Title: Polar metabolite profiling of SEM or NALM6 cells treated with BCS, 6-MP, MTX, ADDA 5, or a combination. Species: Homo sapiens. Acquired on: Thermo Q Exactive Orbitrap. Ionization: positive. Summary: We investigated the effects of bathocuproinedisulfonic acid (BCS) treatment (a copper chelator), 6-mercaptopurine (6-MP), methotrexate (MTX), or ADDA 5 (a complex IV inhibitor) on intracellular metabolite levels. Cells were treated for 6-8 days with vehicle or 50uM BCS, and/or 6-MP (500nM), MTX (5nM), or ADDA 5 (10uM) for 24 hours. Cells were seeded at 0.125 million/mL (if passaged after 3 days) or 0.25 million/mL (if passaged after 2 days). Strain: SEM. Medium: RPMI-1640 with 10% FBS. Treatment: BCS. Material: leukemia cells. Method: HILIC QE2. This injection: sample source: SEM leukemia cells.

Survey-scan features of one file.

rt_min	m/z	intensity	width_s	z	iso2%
2.11	240.196	4.4e5	10	-	-
2.11	189.069	4.1e5	9	-	-
2.11	211.096	3.1e5	12	-	-
2.11	137.096	2.9e5	31	-	-
2.11	139.075	2.9e5	15	-	-
2.11	151.112	2.7e5	22	-	-
2.11	173.081	2.5e5	13	-	-
2.11	211.133	2.4e5	23	-	-
2.11	373.061	2.4e5	15	-	-
2.11	252.060	2.3e5	7	-	-
2.11	532.084	2.1e5	9	-	-
2.11	438.169	1.9e5	9	-	-
2.11	109.101	1.9e5	25	-	-
2.11	97.065	1.6e5	15	-	-
2.13	216.196	8.6e5	13	-	-
2.13	191.143	3.1e5	19	-	-
2.13	520.336	2.9e5	13	-	-
2.13	403.124	2.5e5	20	-	-
2.13	229.143	2.1e5	13	-	-
2.13	179.107	2.0e5	22	-	-
2.13	111.080	1.7e5	7	-	-
2.13	482.360	1.5e5	6	-	-
2.13	117.055	1.4e5	7	-	-
2.16	181.159	9.4e5	12	-	-
2.16	476.306	3.9e5	12	-	-
2.16	227.164	3.7e5	23	-	-
2.16	358.367	3.5e5	42	-	-
2.16	209.092	2.5e5	21	-	-
2.16	245.174	2.2e5	9	-	-
2.16	297.134	1.8e5	23	-	-
2.16	147.117	1.5e5	15	-	-
2.16	755.574	1.4e5	12	-	-
2.18	163.148	1.0e6	12	-	-
2.18	266.172	7.2e5	10	-	-
2.18	237.169	6.1e5	9	-	-
2.18	432.280	5.5e5	10	-	-
2.18	124.112	3.9e5	12	-	-
2.18	302.243	3.8e5	10	-	-
2.18	138.128	3.6e5	10	-	-
2.18	173.133	3.4e5	13	-	-
2.18	220.133	2.5e5	19	-	-
2.18	287.232	2.2e5	7	-	-
2.18	155.107	2.0e5	28	-	-
2.18	121.101	1.8e5	18	-	-
2.18	190.159	1.8e5	10	-	-
2.18	202.180	1.7e5	12	-	-
2.18	197.117	1.6e5	18	-	-
2.18	346.156	1.6e5	6	-	-
2.18	191.128	1.5e5	9	-	-
2.18	83.085	1.3e5	7	-	-
2.18	133.079	1.1e5	10	-	-
2.21	388.254	7.6e5	9	-	-
2.21	395.995	3.8e5	16	-	-
2.21	183.102	3.6e5	21	-	-
2.21	243.206	2.6e5	10	-	-
2.21	120.081	2.5e5	10	-	-
2.21	238.044	1.8e5	9	-	-
2.21	289.248	1.6e5	6	-	-
2.23	180.102	5.8e5	15	-	-
2.23	236.047	5.1e5	10	-	-
2.23	343.295	4.9e5	12	-	-
2.23	177.127	1.8e5	23	-	-
2.26	330.054	4.9e5	22	-	-
2.26	117.091	2.8e5	22	-	-
2.26	223.154	1.7e5	7	-	-
2.26	288.289	1.2e5	10	-	-
2.28	344.227	1.0e6	9	-	-
2.28	166.159	8.4e5	7	-	-
2.28	184.170	7.4e5	10	-	-
2.28	327.201	3.8e5	7	-	-
2.28	194.154	3.3e5	7	-	-
2.28	159.113	3.0e5	47	-	-
2.28	306.054	2.9e5	7	-	-
2.28	149.133	2.7e5	7	-	-
2.28	164.074	2.3e5	6	-	-
2.28	167.143	2.2e5	13	-	-
2.28	252.157	2.1e5	6	-	-
2.28	232.108	1.7e5	12	-	-
2.28	207.018	1.5e5	6	-	-
2.31	249.134	8.2e5	10	-	-
2.31	400.243	4.8e5	12	-	-
2.31	251.175	3.3e5	12	-	-
2.31	248.103	2.8e5	22	-	-
2.31	260.185	2.4e5	16	-	-
2.31	368.036	2.3e5	12	-	-
2.33	172.133	5.2e5	16	-	-
2.33	516.008	3.9e5	10	-	-
2.33	202.086	2.6e5	10	-	-
2.35	427.095	7.7e5	9	-	-
2.35	224.029	7.1e5	7	-	-
2.35	156.081	4.3e5	9	-	-
2.35	260.064	3.6e5	6	-	-
2.35	313.967	3.5e5	6	-	-
2.35	240.159	3.4e5	6	-	-
2.35	310.249	2.8e5	7	-	-
2.35	179.127	2.6e5	15	-	-
2.35	449.047	2.3e5	6	-	-
2.35	221.170	2.3e5	19	-	-
2.35	225.087	2.0e5	9	-	-
2.35	451.063	1.9e5	6	-	-
2.38	338.098	1.1e6	6	-	-
2.38	220.072	1.0e6	6	-	-
2.38	529.048	1.0e6	7	-	-
2.38	447.097	9.2e5	6	-	-
2.38	365.008	8.9e5	4	-	-
2.38	196.097	8.6e5	7	-	-
2.38	347.085	7.9e5	7	-	-
2.38	174.149	7.5e5	7	-	-
2.38	164.082	6.9e5	6	-	-
2.38	350.080	6.0e5	6	-	-
2.38	216.123	6.0e5	6	-	-
2.38	219.057	5.9e5	9	-	-
2.38	367.006	5.6e5	9	-	-
2.38	258.170	4.4e5	9	-	-
2.38	302.196	4.2e5	6	-	-
2.38	280.100	4.1e5	35	-	-
2.38	135.117	3.4e5	10	-	-
2.38	506.087	3.3e5	9	-	-
2.38	326.026	3.3e5	7	-	-
2.38	136.076	3.1e5	9	-	-
2.38	178.098	3.1e5	9	-	-
2.38	170.117	2.8e5	16	-	-
2.38	227.103	2.6e5	115	-	-
2.38	378.075	2.5e5	23	-	-
2.38	156.138	2.3e5	26	-	-
2.40	295.092	1.1e6	19	-	-
2.40	150.079	1.0e6	7	-	-
2.40	353.116	9.8e5	4	-	-
2.40	437.076	9.8e5	6	-	-
2.40	309.108	7.2e5	6	-	-
2.40	261.086	6.6e5	10	-	-
2.40	404.075	5.9e5	15	-	-
2.40	555.044	5.6e5	7	-	-
2.40	341.170	5.1e5	6	-	-
2.40	280.092	4.6e5	12	-	-
2.40	535.023	4.4e5	4	-	-
2.40	131.060	3.7e5	9	-	-
2.40	364.059	3.7e5	9	-	-
2.40	100.076	3.2e5	29	-	-
2.40	269.113	3.2e5	10	-	-
2.40	310.110	2.9e5	85	-	-
2.40	405.140	2.7e5	15	-	-
2.40	253.082	2.6e5	13	-	-
2.40	343.039	2.4e5	18	-	-
2.40	282.279	1.7e5	18	-	-
2.40	776.607	1.5e5	25	-	-
2.40	972.733	1.4e5	10	-	-
2.43	311.087	3.1e5	18	-	-
2.43	184.133	2.7e5	24	-	-
2.43	307.092	1.5e5	15	-	-
2.45	239.085	3.8e5	7	-	-
2.45	87.511	2.7e5	10	-	-
2.45	179.082	2.3e5	37	-	-
2.45	799.601	1.7e5	13	-	-
2.48	446.992	8.0e5	13	-	-
2.48	241.081	6.5e5	22	-	-
2.48	462.966	3.2e5	10	-	-
2.48	226.082	2.9e5	13	-	-
2.48	214.108	2.3e5	19	-	-
2.48	194.085	2.0e5	19	-	-
2.48	80.049	1.9e5	16	-	-
2.48	88.022	1.8e5	32	-	-
2.48	732.581	1.6e5	35	-	-
2.50	377.095	9.5e5	16	1	-
2.50	249.087	9.2e5	15	-	-
2.50	135.055	7.5e5	18	-	-
2.50	193.078	7.4e5	13	-	-
2.50	221.092	7.4e5	15	-	-
2.50	119.060	6.4e5	18	-	-
2.50	412.129	4.0e5	12	-	-
2.50	124.076	2.8e5	13	-	-
2.50	139.087	2.8e5	12	-	-
2.50	213.160	2.0e5	163	-	-
2.50	138.079	1.8e5	9	-	-
2.53	340.145	5.6e5	9	-	-
2.53	160.076	5.1e5	12	-	-
2.53	271.055	5.0e5	13	-	-
2.53	208.108	3.8e5	16	-	-
2.53	543.066	3.5e5	34	-	-
2.53	150.068	3.2e5	16	-	-
2.53	123.092	2.5e5	41	-	-
2.53	150.055	2.1e5	25	-	-
2.53	182.093	1.8e5	13	-	-
2.53	217.108	1.8e5	10	-	-
2.53	210.013	1.4e5	12	-	-
2.53	420.318	1.3e5	134	-	-
2.55	168.065	6.5e5	10	-	-
2.55	208.016	4.5e5	19	-	-
2.55	283.030	3.9e5	32	-	-
2.55	211.045	2.9e5	32	-	-
2.55	300.071	2.3e5	13	-	-
2.55	389.060	1.8e5	25	-	-
2.55	742.537	1.8e5	12	-	-
2.55	192.082	1.8e5	9	-	-
2.57	181.026	3.8e5	10	-	-
2.57	167.093	2.7e5	7	-	-
2.57	127.087	2.4e5	12	-	-
2.57	289.129	2.4e5	18	-	-
2.57	478.091	1.9e5	52	-	-
2.60	151.050	1.3e5	16	-	-
